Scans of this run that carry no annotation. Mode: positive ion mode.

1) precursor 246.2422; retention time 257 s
m/e          Abund
=========================
98.109       6
106.089      14
121.098      5
131.092      6
139.130      5
141.126      6
161.014      6
180.175      10
228.234      39
246.241      100

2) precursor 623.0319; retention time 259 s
m/e          Abund
=========================
393.970      22
413.976      13
415.971      12
455.986      20
475.994      22
477.989      38
540.006      100
541.008      12
558.017      33
623.032      93

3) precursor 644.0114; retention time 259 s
m/e          Abund
=========================
287.943      8
393.966      9
517.998      18
540.010      17
562.014      9
582.029      12
599.979      9
602.021      58
603.027      23
644.009      100

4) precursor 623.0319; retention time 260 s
m/e          Abund
=========================
393.970      24
413.977      14
415.972      15
455.986      23
475.992      25
477.989      43
540.005      100
541.007      13
558.017      33
623.032      99

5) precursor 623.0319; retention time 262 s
m/e          Abund
=========================
331.953      12
393.969      21
413.975      14
415.971      13
455.988      19
475.994      20
477.988      37
540.005      100
558.016      31
623.031      98

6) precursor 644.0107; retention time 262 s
m/e          Abund
=========================
240.946      8
265.101      9
539.994      8
582.010      11
602.019      87
603.026      18
637.976      10
639.984      12
641.021      13
644.012      100

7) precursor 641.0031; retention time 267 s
m/e          Abund
=========================
267.065      6
284.946      5
474.014      6
540.009      5
561.993      6
583.031      5
602.024      100
603.031      17
622.022      5
641.002      10

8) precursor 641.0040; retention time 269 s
m/e          Abund
=========================
192.975      6
231.096      10
279.112      11
401.199      7
433.185      7
457.981      6
554.982      6
602.021      100
603.024      20
641.013      11

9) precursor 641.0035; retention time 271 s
m/e          Abund
=========================
231.095      7
261.109      7
445.994      7
461.133      8
477.990      7
517.997      8
538.042      9
582.018      12
602.019      100
637.976      9

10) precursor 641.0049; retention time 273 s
m/e          Abund
=========================
185.060      6
449.081      7
518.015      9
520.024      7
582.008      9
602.024      100
603.031      18
622.021      6
637.975      7
641.002      12

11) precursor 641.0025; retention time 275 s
m/e          Abund
=========================
240.086      7
250.183      5
301.140      6
518.001      8
538.009      8
539.996      9
582.016      11
602.021      100
603.034      18
630.997      5

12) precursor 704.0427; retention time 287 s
m/e          Abund
=========================
140.070      6
195.877      6
306.887      6
456.897      6
460.882      6
582.011      14
602.035      10
644.010      100
645.012      9
646.032      13

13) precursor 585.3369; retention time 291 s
m/e          Abund
=========================
123.122      23
202.109      36
216.124      100
228.125      15
324.212      57
371.216      74
372.218      22
393.970      15
558.018      38
585.337      18

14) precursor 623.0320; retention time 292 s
m/e          Abund
=========================
393.970      21
413.977      16
415.972      14
455.986      21
475.993      24
477.989      39
540.006      100
541.009      12
558.016      35
623.032      95

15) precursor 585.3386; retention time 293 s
m/e          Abund
=========================
125.989      9
159.064      18
176.092      12
202.109      17
216.123      100
217.123      21
324.216      11
345.062      9
558.006      33
585.341      18

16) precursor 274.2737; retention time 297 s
m/e          Abund
=========================
102.095      6
106.088      10
123.074      7
124.112      7
128.064      6
154.052      6
196.922      5
213.094      5
256.260      25
274.272      100

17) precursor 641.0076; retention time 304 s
m/e          Abund
=========================
133.976      8
140.888      7
169.054      9
240.097      9
430.235      7
601.956      9
602.024      100
603.023      25
603.965      7
622.046      8

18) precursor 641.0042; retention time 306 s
m/e          Abund
=========================
240.912      6
253.103      6
277.110      7
291.098      6
310.100      7
312.974      6
540.001      6
602.027      100
603.017      6
622.033      8

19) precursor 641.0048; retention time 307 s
m/e          Abund
=========================
138.909      8
253.969      8
292.063      8
375.012      8
453.190      8
486.957      7
562.006      10
582.019      17
602.021      100
603.025      20

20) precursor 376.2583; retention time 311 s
m/e          Abund
=========================
208.145      5
209.129      21
218.128      8
275.175      11
292.202      31
293.187      19
302.185      35
303.189      6
358.248      3
376.258      100

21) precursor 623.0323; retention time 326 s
m/e          Abund
=========================
393.970      23
413.977      14
415.972      14
455.987      20
475.994      23
477.989      39
540.006      100
541.008      13
558.016      33
623.032      92

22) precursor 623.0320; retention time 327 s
m/e          Abund
=========================
393.969      23
413.975      16
415.972      14
455.987      22
475.994      22
477.989      39
540.006      100
541.010      13
558.015      35
623.032      93

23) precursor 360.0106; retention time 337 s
m/e          Abund
=========================
105.034      16
106.042      10
145.050      6
149.062      100
150.063      22
203.112      6
325.062      5
330.990      6
337.196      9
355.089      6

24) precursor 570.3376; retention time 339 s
m/e          Abund
=========================
124.998      16
127.020      7
135.080      10
136.934      7
184.075      100
185.072      15
210.092      8
239.096      11
332.013      7
490.011      7

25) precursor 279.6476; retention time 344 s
m/e          Abund
=========================
104.109      7
112.993      10
125.001      31
181.027      18
184.074      100
198.970      6
216.982      19
228.979      11
240.099      63
258.043      6

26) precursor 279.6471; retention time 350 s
m/e          Abund
=========================
104.108      35
149.016      25
167.024      13
184.075      100
185.075      20
190.964      23
216.981      31
228.978      27
244.030      14
258.038      18

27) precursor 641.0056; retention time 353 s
m/e          Abund
=========================
135.115      4
188.093      3
220.035      20
268.058      6
286.065      7
304.078      6
339.288      100
340.291      19
602.024      5
606.347      3

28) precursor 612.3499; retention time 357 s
m/e          Abund
=========================
122.061      4
158.082      13
159.092      3
163.148      3
176.095      3
220.038      14
265.256      4
274.066      3
339.287      100
340.294      22

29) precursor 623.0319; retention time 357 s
m/e          Abund
=========================
393.969      23
413.975      15
415.972      14
455.987      21
475.994      25
477.989      39
540.006      100
541.010      12
558.017      37
623.032      96

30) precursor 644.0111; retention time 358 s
m/e          Abund
=========================
140.072      9
170.081      10
188.091      46
206.100      14
339.290      100
340.293      20
540.304      9
558.319      16
602.027      12
644.014      13

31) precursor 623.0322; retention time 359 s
m/e          Abund
=========================
393.970      22
413.976      13
415.972      14
455.986      19
475.993      21
477.988      41
540.006      100
541.006      12
558.015      35
623.031      97

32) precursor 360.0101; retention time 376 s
m/e          Abund
=========================
105.034      33
131.088      8
154.162      6
163.076      100
164.078      12
232.078      7
239.110      7
270.916      8
338.190      7
350.009      7

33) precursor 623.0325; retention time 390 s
m/e          Abund
=========================
393.970      23
413.977      14
415.971      15
455.987      20
475.993      20
477.989      38
540.005      100
541.009      13
558.016      31
623.032      95

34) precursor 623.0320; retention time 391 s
m/e          Abund
=========================
331.954      13
393.971      26
413.977      16
415.972      15
455.987      18
475.992      23
477.989      40
540.006      98
558.017      38
623.032      100

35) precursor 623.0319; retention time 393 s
m/e          Abund
=========================
331.953      12
393.969      25
413.976      14
415.971      13
455.987      18
475.993      22
477.989      40
540.005      100
558.017      31
623.032      91

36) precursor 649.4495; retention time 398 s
m/e          Abund
=========================
169.199      3
184.076      4
194.995      3
203.073      3
222.876      3
283.182      3
313.141      4
451.259      5
509.384      7
649.448      100

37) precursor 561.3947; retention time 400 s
m/e          Abund
=========================
136.066      8
137.043      7
182.054      5
229.186      4
360.207      5
363.017      4
422.354      4
479.234      4
481.258      6
561.392      100

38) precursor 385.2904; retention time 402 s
m/e          Abund
=========================
102.059      4
123.083      3
125.003      3
137.048      4
184.077      3
195.992      4
283.267      4
324.320      16
365.315      4
385.292      100

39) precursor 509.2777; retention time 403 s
m/e          Abund
=========================
104.109      17
125.002      2
167.978      1
184.074      23
265.099      1
448.218      1
453.215      11
454.215      4
455.227      1
509.279      100

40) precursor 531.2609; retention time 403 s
m/e          Abund
=========================
165.001      3
263.045      2
319.107      5
320.108      8
375.171      12
376.173      9
431.237      4
432.232      4
473.312      3
531.259      100

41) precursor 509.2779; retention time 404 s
m/e          Abund
=========================
104.113      5
125.004      1
184.074      8
321.116      1
397.158      1
453.215      13
454.222      4
455.219      1
471.226      1
509.277      100

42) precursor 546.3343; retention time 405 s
m/e          Abund
=========================
263.047      12
319.111      32
320.113      6
375.171      100
376.175      20
377.180      3
431.233      23
432.231      6
487.301      3
509.281      7

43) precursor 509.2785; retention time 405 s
m/e          Abund
=========================
104.107      1
105.110      1
143.077      1
184.071      2
284.332      1
397.156      1
453.216      12
454.219      4
455.219      2
509.278      100

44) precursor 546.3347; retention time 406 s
m/e          Abund
=========================
263.046      8
319.110      40
375.171      100
376.175      22
377.178      5
393.182      5
431.233      22
432.238      6
487.293      7
509.275      7

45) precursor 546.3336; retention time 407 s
m/e          Abund
=========================
263.047      14
319.110      56
320.115      14
375.170      100
376.176      34
377.181      4
393.181      6
431.233      29
432.235      4
509.281      9

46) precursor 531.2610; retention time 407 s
m/e          Abund
=========================
104.108      3
263.045      9
319.108      19
375.171      27
376.173      7
377.173      3
431.237      5
432.234      4
488.293      4
531.262      100

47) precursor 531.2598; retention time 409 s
m/e          Abund
=========================
99.048       7
164.930      9
165.100      6
184.085      6
263.056      8
318.147      6
319.109      6
375.173      18
529.411      7
531.261      100

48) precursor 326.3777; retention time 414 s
m/e          Abund
=========================
105.074      6
118.925      4
174.067      4
186.226      25
187.227      15
188.230      4
220.813      4
266.254      4
278.081      4
326.377      100

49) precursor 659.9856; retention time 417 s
m/e          Abund
=========================
97.033       21
133.088      74
177.115      59
206.188      22
208.208      100
209.210      34
336.320      31
459.288      20
502.494      50
520.521      44

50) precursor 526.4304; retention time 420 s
m/e          Abund
=========================
109.105      11
133.088      100
134.088      20
177.115      17
195.126      10
239.153      9
327.196      23
328.205      8
524.565      10
524.606      9

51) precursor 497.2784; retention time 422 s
m/e          Abund
=========================
142.940      6
164.891      6
206.948      6
235.054      5
309.109      11
365.176      5
385.169      6
441.214      46
442.230      14
497.278      100

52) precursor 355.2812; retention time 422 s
m/e          Abund
=========================
99.044       3
118.077      5
124.123      3
136.128      3
188.039      3
314.298      3
315.155      3
335.195      4
336.356      3
355.282      100

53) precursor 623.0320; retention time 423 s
m/e          Abund
=========================
331.953      16
393.971      25
413.976      17
415.971      15
455.986      21
475.993      24
477.989      44
540.006      100
558.016      36
623.032      89

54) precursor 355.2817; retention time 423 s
m/e          Abund
=========================
117.082      9
135.080      5
149.063      5
184.088      5
288.119      6
336.331      5
336.365      8
338.381      6
353.394      5
355.279      100

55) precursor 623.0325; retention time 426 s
m/e          Abund
=========================
393.971      19
413.976      12
415.971      13
455.988      16
475.993      20
477.989      39
540.006      100
541.009      12
558.018      30
623.032      97

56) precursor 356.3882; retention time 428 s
m/e          Abund
=========================
117.075      5
191.182      3
257.056      3
296.331      12
338.376      100
339.380      29
340.399      7
354.376      6
354.408      26
356.387      22

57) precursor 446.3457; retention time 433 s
m/e          Abund
=========================
136.063      100
137.053      6
142.032      4
147.114      5
159.121      6
160.121      5
173.130      5
253.194      4
267.172      5
446.346      57

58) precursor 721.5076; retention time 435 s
m/e          Abund
=========================
109.103      7
121.108      5
173.006      4
184.074      44
218.922      5
263.236      7
282.278      4
337.278      6
429.242      4
721.508      100

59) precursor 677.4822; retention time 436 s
m/e          Abund
=========================
135.118      3
146.986      4
184.074      67
185.070      5
197.025      3
242.137      3
327.138      3
343.260      5
495.425      4
677.477      100

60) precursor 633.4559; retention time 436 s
m/e          Abund
=========================
152.156      1
184.076      4
207.133      1
210.854      1
244.846      1
261.029      1
303.158      1
633.456      100

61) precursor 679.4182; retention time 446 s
m/e          Abund
=========================
109.104      1
125.001      2
184.073      100
185.078      3
186.077      2
269.130      2
324.189      2
401.227      2
677.469      1
679.419      88

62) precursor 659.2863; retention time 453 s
m/e          Abund
=========================
184.075      8
206.202      4
208.203      18
241.046      4
336.322      4
393.092      4
502.498      7
520.502      9
582.249      4
659.285      100

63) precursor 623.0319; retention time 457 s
m/e          Abund
=========================
331.952      14
393.970      22
413.975      17
415.972      14
455.988      21
475.995      25
477.988      42
540.005      100
558.016      36
623.033      85

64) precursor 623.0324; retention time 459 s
m/e          Abund
=========================
331.954      12
393.969      27
413.976      19
415.973      15
455.987      27
475.993      25
477.989      44
540.006      100
558.017      36
623.032      91

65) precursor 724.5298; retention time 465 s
m/e          Abund
=========================
137.133      10
184.076      21
335.255      9
337.273      100
338.274      11
388.256      9
389.261      13
540.487      29
541.476      10
664.464      11

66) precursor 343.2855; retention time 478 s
m/e          Abund
=========================
125.002      17
178.158      7
184.075      100
206.191      24
207.190      8
208.206      52
209.210      6
298.308      13
340.391      11
341.393      20

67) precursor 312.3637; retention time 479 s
m/e          Abund
=========================
114.093      6
125.060      6
137.099      6
147.068      6
171.102      5
256.261      8
310.307      21
312.364      100

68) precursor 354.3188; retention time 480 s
m/e          Abund
=========================
97.104       5
113.082      4
125.002      19
131.091      5
147.084      3
184.074      100
208.206      57
209.211      15
312.322      4
331.290      4

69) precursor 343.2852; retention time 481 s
m/e          Abund
=========================
95.092       3
124.999      4
149.135      3
184.073      100
185.073      5
206.188      12
208.206      51
209.201      6
282.247      3
341.395      9

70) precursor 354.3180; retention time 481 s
m/e          Abund
=========================
101.045      3
104.112      3
111.050      3
117.075      10
125.001      21
135.118      4
184.073      100
185.074      7
208.207      42
209.208      12

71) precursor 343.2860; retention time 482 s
m/e          Abund
=========================
105.033      4
165.173      3
184.073      100
206.189      13
207.187      5
208.205      55
209.213      5
210.215      6
255.169      3
341.389      6

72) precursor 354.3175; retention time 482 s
m/e          Abund
=========================
107.088      3
117.073      5
125.002      17
136.117      3
143.004      3
184.074      100
185.078      4
208.206      66
308.294      3
352.398      4

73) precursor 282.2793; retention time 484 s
m/e          Abund
=========================
100.078      11
102.095      20
110.093      18
196.091      10
196.173      14
196.205      10
237.244      14
264.268      26
280.268      60
282.278      100

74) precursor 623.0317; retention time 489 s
m/e          Abund
=========================
331.954      13
393.969      23
413.977      17
415.971      17
455.985      23
475.992      22
477.989      40
540.005      100
558.016      33
623.032      83

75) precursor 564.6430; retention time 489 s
m/e          Abund
=========================
97.104       2
103.058      2
197.082      2
267.268      3
282.284      4
284.333      2
310.309      3
312.362      3
562.607      3
564.641      100

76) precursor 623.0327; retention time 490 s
m/e          Abund
=========================
393.970      27
413.978      17
415.972      17
455.988      20
475.993      22
477.988      41
540.006      100
541.010      13
558.016      35
623.032      96

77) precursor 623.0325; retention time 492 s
m/e          Abund
=========================
331.954      13
393.971      26
413.976      13
415.972      15
455.987      21
475.993      23
477.988      38
540.006      100
558.017      33
623.031      84

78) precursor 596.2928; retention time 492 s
m/e          Abund
=========================
131.092      6
181.080      7
239.101      6
313.288      5
365.242      6
592.675      20
593.674      56
594.617      8
594.678      20
596.292      100

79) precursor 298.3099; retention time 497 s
m/e          Abund
=========================
107.064      6
145.100      6
187.109      5
203.071      4
209.162      4
222.138      5
244.123      5
298.309      100

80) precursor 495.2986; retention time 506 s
m/e          Abund
=========================
109.106      1
127.040      1
137.098      1
170.186      1
243.295      1
282.315      2
300.324      2
493.509      1
493.557      1
495.298      100

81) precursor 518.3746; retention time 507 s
m/e          Abund
=========================
180.922      5
249.072      6
270.318      11
305.129      32
361.190      100
362.193      29
417.254      46
418.252      6
473.319      13
474.322      5

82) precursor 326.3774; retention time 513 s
m/e          Abund
=========================
125.099      4
161.112      6
192.094      5
209.116      7
240.871      5
280.267      5
282.314      9
284.301      16
324.323      5
326.377      100

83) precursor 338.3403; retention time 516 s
m/e          Abund
=========================
98.108       15
100.079      22
111.078      14
121.106      25
142.125      14
149.135      18
184.072      14
208.204      24
293.112      13
338.339      100

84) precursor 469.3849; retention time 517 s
m/e          Abund
=========================
102.069      5
147.114      5
212.185      5
212.241      5
262.172      5
378.344      7
466.503      7
466.532      10
467.530      15
469.384      100

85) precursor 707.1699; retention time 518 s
m/e          Abund
=========================
184.074      100
185.076      11
223.063      6
285.008      5
299.060      7
300.061      5
355.072      7
356.066      5
357.066      11
707.170      44

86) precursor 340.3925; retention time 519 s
m/e          Abund
=========================
111.081      1
135.118      1
149.135      3
180.175      2
181.176      1
184.077      2
208.204      4
284.293      2
338.343      16
340.393      100

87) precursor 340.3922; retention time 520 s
m/e          Abund
=========================
102.091      1
114.093      1
121.081      1
121.100      1
125.004      1
128.110      1
184.075      3
209.211      1
338.342      14
340.393      100

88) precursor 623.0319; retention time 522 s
m/e          Abund
=========================
393.969      26
413.977      17
415.969      15
455.987      22
475.995      26
477.988      41
540.006      100
541.008      13
558.018      36
623.032      94

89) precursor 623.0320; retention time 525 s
m/e          Abund
=========================
331.954      11
393.970      18
413.975      11
415.972      13
455.986      17
475.993      19
477.989      37
540.006      94
558.017      30
623.032      100

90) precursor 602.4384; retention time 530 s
m/e          Abund
=========================
151.069      7
223.179      6
282.109      6
360.171      6
378.196      6
488.300      7
490.304      20
491.310      7
600.421      13
602.437      100

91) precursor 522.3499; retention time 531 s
m/e          Abund
=========================
242.285      49
253.046      74
268.302      55
270.319      93
296.333      100
297.338      36
333.164      33
450.521      32
506.572      28
520.584      42

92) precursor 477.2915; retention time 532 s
m/e          Abund
=========================
133.098      6
147.121      13
251.053      9
253.042      100
254.045      23
271.049      14
309.104      49
327.120      7
365.173      18
366.181      8

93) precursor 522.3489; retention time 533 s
m/e          Abund
=========================
184.076      77
190.900      40
205.202      47
268.291      51
270.313      72
296.335      62
519.353      32
519.380      58
520.374      100
520.579      100

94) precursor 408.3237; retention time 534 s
m/e          Abund
=========================
121.104      7
188.106      20
189.107      6
240.178      6
268.172      9
350.247      9
350.276      7
366.310      9
390.315      7
408.325      100

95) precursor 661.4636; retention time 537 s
m/e          Abund
=========================
173.119      6
195.100      10
206.190      100
207.194      20
234.217      9
336.330      5
500.477      18
501.480      11
502.484      7
661.468      18

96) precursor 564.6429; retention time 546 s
m/e          Abund
=========================
189.165      1
256.298      2
282.276      4
284.329      2
310.310      4
327.326      2
328.358      2
342.291      1
562.622      2
564.641      100

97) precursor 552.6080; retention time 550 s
m/e          Abund
=========================
267.268      19
296.329      51
297.334      12
298.337      9
300.326      8
356.384      30
357.391      9
534.609      7
550.616      65
552.605      100

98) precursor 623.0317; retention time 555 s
m/e          Abund
=========================
331.952      14
393.968      24
413.976      17
415.971      13
455.986      21
475.993      21
477.989      42
540.005      100
558.016      34
623.032      95

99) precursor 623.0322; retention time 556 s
m/e          Abund
=========================
393.970      22
413.975      15
415.971      13
455.987      20
475.992      19
477.989      37
540.006      100
541.008      12
558.017      31
623.032      96

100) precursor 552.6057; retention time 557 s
m/e          Abund
=========================
267.274      12
281.285      6
284.338      6
296.330      51
297.334      26
356.391      27
357.386      10
534.603      5
550.621      68
552.606      100

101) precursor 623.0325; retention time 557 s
m/e          Abund
=========================
331.953      15
393.970      25
413.977      16
415.970      15
455.986      20
475.993      24
477.989      41
540.005      100
558.017      36
623.033      92

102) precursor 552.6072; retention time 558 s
m/e          Abund
=========================
267.272      21
268.272      15
296.329      54
297.333      13
298.343      21
300.329      11
356.386      38
535.599      10
550.624      79
552.604      100

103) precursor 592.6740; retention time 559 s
m/e          Abund
=========================
282.310      1
284.329      2
310.308      4
311.307      1
340.395      3
341.400      1
536.605      2
589.394      1
590.664      5
592.672      100

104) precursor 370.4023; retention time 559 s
m/e          Abund
=========================
116.113      7
128.146      8
170.200      6
255.306      7
260.144      6
282.316      7
352.392      20
368.389      30
368.424      25
370.403      100

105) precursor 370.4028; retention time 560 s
m/e          Abund
=========================
120.086      8
179.068      7
296.303      7
302.821      7
352.357      11
352.394      19
353.401      10
368.383      27
368.422      18
370.402      100

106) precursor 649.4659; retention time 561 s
m/e          Abund
=========================
185.088      16
213.078      96
294.145      16
477.314      18
535.321      28
537.323      16
538.336      16
589.443      39
647.452      57
649.461      100

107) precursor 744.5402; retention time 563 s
m/e          Abund
=========================
184.073      42
196.209      18
208.206      74
236.238      16
308.147      22
601.511      21
632.408      15
684.527      31
685.520      15
744.535      100

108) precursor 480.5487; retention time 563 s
m/e          Abund
=========================
194.033      4
295.166      3
298.318      4
310.292      3
328.354      14
329.367      3
337.281      3
340.392      4
341.402      3
480.547      100

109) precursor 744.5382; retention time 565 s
m/e          Abund
=========================
184.071      46
208.205      29
251.092      31
308.150      24
601.524      41
602.527      23
684.507      25
685.521      30
742.526      21
744.535      100

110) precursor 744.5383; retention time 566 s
m/e          Abund
=========================
184.075      52
230.150      12
265.256      18
276.268      14
308.152      14
601.516      47
602.514      19
684.527      16
742.531      15
744.536      100

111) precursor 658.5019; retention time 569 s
m/e          Abund
=========================
206.186      6
320.102      3
432.233      8
434.255      8
435.252      4
544.374      5
546.380      29
547.371      6
656.483      19
658.499      100

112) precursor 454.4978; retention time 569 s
m/e          Abund
=========================
135.122      2
174.185      3
282.311      12
284.346      4
300.324      100
301.326      20
302.339      3
338.382      3
452.485      3
452.523      10

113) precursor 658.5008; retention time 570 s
m/e          Abund
=========================
141.095      4
206.189      8
302.097      4
322.122      4
434.245      14
435.263      4
500.473      4
546.376      26
547.373      8
658.504      100

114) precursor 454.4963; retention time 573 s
m/e          Abund
=========================
113.063      3
216.234      2
282.317      11
283.335      3
284.336      2
300.325      100
301.300      4
301.331      22
302.330      8
452.518      9

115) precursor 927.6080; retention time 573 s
m/e          Abund
=========================
228.077      4
313.272      5
326.277      4
355.085      4
497.321      3
659.360      5
671.361      13
765.544      4
766.571      4
927.599      100

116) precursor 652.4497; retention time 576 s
m/e          Abund
=========================
383.134      13
439.202      60
440.201      30
495.266      100
496.272      27
497.274      10
551.322      67
552.322      22
553.329      11
607.395      17

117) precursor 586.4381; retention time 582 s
m/e          Abund
=========================
324.207      8
362.186      19
418.250      45
419.253      10
474.311      100
475.317      30
476.316      6
530.374      31
531.384      20
558.014      11

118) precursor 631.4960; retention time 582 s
m/e          Abund
=========================
418.246      21
419.250      8
474.312      100
475.315      39
476.325      5
530.377      73
531.378      33
532.391      7
586.432      33
587.442      12

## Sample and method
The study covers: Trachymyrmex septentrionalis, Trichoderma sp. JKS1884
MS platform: maXis
Sample: time: day 2; treatment: untreated (dry); material: ants; extract: dichloromethane:methanol 2:1
Study: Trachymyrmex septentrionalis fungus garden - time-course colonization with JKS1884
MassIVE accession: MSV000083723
